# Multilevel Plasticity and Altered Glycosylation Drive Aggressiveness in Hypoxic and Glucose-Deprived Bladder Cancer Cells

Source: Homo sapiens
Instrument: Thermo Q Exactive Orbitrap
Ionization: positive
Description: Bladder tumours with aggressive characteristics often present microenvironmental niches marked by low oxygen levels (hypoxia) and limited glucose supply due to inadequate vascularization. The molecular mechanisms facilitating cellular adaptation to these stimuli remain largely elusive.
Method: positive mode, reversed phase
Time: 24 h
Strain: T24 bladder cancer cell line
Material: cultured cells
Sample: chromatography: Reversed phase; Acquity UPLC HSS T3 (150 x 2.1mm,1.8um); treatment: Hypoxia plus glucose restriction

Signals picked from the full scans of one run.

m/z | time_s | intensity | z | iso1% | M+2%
103.0323 | 401 | 6.2e4 | - | - | -
424.3418 | 403 | 1.9e5 | - | - | -
274.1270 | 403 | 1.3e5 | - | - | -
448.3415 | 403 | 1.2e5 | - | - | -
610.1832 | 403 | 8.7e4 | - | - | -
253.1798 | 403 | 7.1e4 | - | - | -
316.6014 | 405 | 1.1e5 | - | - | -
512.4757 | 405 | 1.0e5 | - | - | -
578.2760 | 405 | 7.7e4 | - | - | -
447.3468 | 405 | 7.1e4 | - | - | -
225.1094 | 405 | 6.9e4 | - | - | -
189.1103 | 405 | 5.7e4 | - | - | -
154.9849 | 406 | 8.8e4 | - | - | -
129.1275 | 406 | 7.5e4 | - | - | -
413.2660 | 406 | 5.6e4 | - | - | -
149.0174 | 406 | 5.5e4 | - | - | -
258.8969 | 406 | 5.2e4 | - | - | -
392.2893 | 406 | 4.9e4 | - | - | -
356.3521 | 407 | 2.5e5 | - | - | -
136.0645 | 407 | 1.7e5 | - | - | -
198.1853 | 407 | 1.3e5 | - | - | -
148.9769 | 407 | 8.9e4 | - | - | -
328.3208 | 407 | 8.4e4 | - | - | -
151.0754 | 407 | 7.5e4 | - | - | -
269.9211 | 407 | 7.3e4 | - | - | -
123.0555 | 407 | 6.8e4 | - | - | -
177.0911 | 408 | 6.4e4 | - | - | -
137.0001 | 408 | 5.9e4 | - | - | -
127.9540 | 408 | 5.8e4 | - | - | -
91.0548 | 408 | 5.8e4 | - | - | -
400.3781 | 408 | 5.5e4 | - | - | -
514.4830 | 408 | 4.9e4 | - | - | -
206.1176 | 410 | 6.0e4 | - | - | -
453.3685 | 411 | 2.2e5 | - | - | -
412.3419 | 411 | 1.6e5 | - | - | -
111.5412 | 411 | 9.5e4 | - | - | -
90.0749 | 411 | 8.1e4 | - | - | -
329.9328 | 411 | 7.3e4 | - | - | -
111.0099 | 411 | 6.0e4 | - | - | -
172.1525 | 411 | 5.4e4 | - | - | -
148.9770 | 412 | 7.3e4 | - | - | -
103.0951 | 412 | 5.9e4 | - | - | -
205.0172 | 412 | 5.7e4 | - | - | -
263.1675 | 414 | 1.2e5 | - | - | -
196.0040 | 414 | 7.8e4 | - | - | -
113.9704 | 414 | 7.4e4 | - | - | -
474.3577 | 414 | 6.5e4 | - | - | -
144.1748 | 414 | 6.0e4 | - | - | -
149.0294 | 414 | 5.4e4 | - | - | -
186.9811 | 415 | 9.1e4 | - | - | -
257.0993 | 415 | 8.2e4 | - | - | -
180.0445 | 415 | 8.2e4 | - | - | -
205.1588 | 415 | 8.1e4 | - | - | -
135.1017 | 415 | 6.9e4 | - | - | -
97.5343 | 415 | 6.0e4 | - | - | -
281.0944 | 415 | 5.9e4 | - | - | -
185.1152 | 415 | 5.7e4 | - | - | -
482.3238 | 416 | 1.2e5 | - | - | -
407.7559 | 416 | 9.3e4 | - | - | -
101.0795 | 416 | 7.3e4 | - | - | -
326.9210 | 416 | 6.6e4 | - | - | -
114.0957 | 416 | 5.5e4 | - | - | -
153.0545 | 416 | 4.9e4 | - | - | -
244.2271 | 417 | 9.0e4 | - | - | -
118.0473 | 417 | 5.9e4 | - | - | -
249.1837 | 419 | 1.2e5 | - | - | -
191.1794 | 419 | 1.2e5 | - | - | -
306.2637 | 419 | 8.5e4 | - | - | -
125.9643 | 419 | 6.0e4 | - | - | -
127.9824 | 419 | 5.6e4 | - | - | -
102.9708 | 419 | 5.5e4 | - | - | -
225.1849 | 419 | 4.9e4 | - | - | -
99.5128 | 420 | 1.1e5 | - | - | -
219.1128 | 420 | 1.1e5 | - | - | -
149.1173 | 420 | 7.0e4 | - | - | -
248.9005 | 420 | 6.0e4 | - | - | -
148.1121 | 420 | 5.1e4 | - | - | -
296.9712 | 421 | 2.0e5 | - | - | -
105.0339 | 421 | 1.3e5 | - | - | -
90.0089 | 421 | 1.2e5 | - | - | -
393.7404 | 421 | 1.2e5 | - | - | -
192.9764 | 421 | 6.7e4 | - | - | -
115.9578 | 421 | 6.6e4 | - | - | -
166.0645 | 421 | 6.1e4 | - | - | -
125.9913 | 421 | 5.9e4 | - | - | -
91.0251 | 421 | 5.5e4 | - | - | -
143.0491 | 421 | 5.2e4 | - | - | -
115.9644 | 423 | 2.0e5 | - | - | -
126.0244 | 423 | 5.5e4 | - | - | -
311.9459 | 424 | 2.5e5 | - | - | -
239.9665 | 424 | 2.3e5 | - | - | -
214.9175 | 424 | 1.8e5 | - | - | -
141.9833 | 424 | 1.6e5 | - | - | -
158.9861 | 424 | 1.0e5 | - | - | -
192.0619 | 424 | 5.9e4 | - | - | -
138.0912 | 424 | 5.8e4 | - | - | -
110.1049 | 424 | 5.4e4 | - | - | -
313.9607 | 424 | 4.9e4 | - | - | -
231.1591 | 425 | 8.4e4 | - | - | -
162.0995 | 425 | 5.2e4 | - | - | -
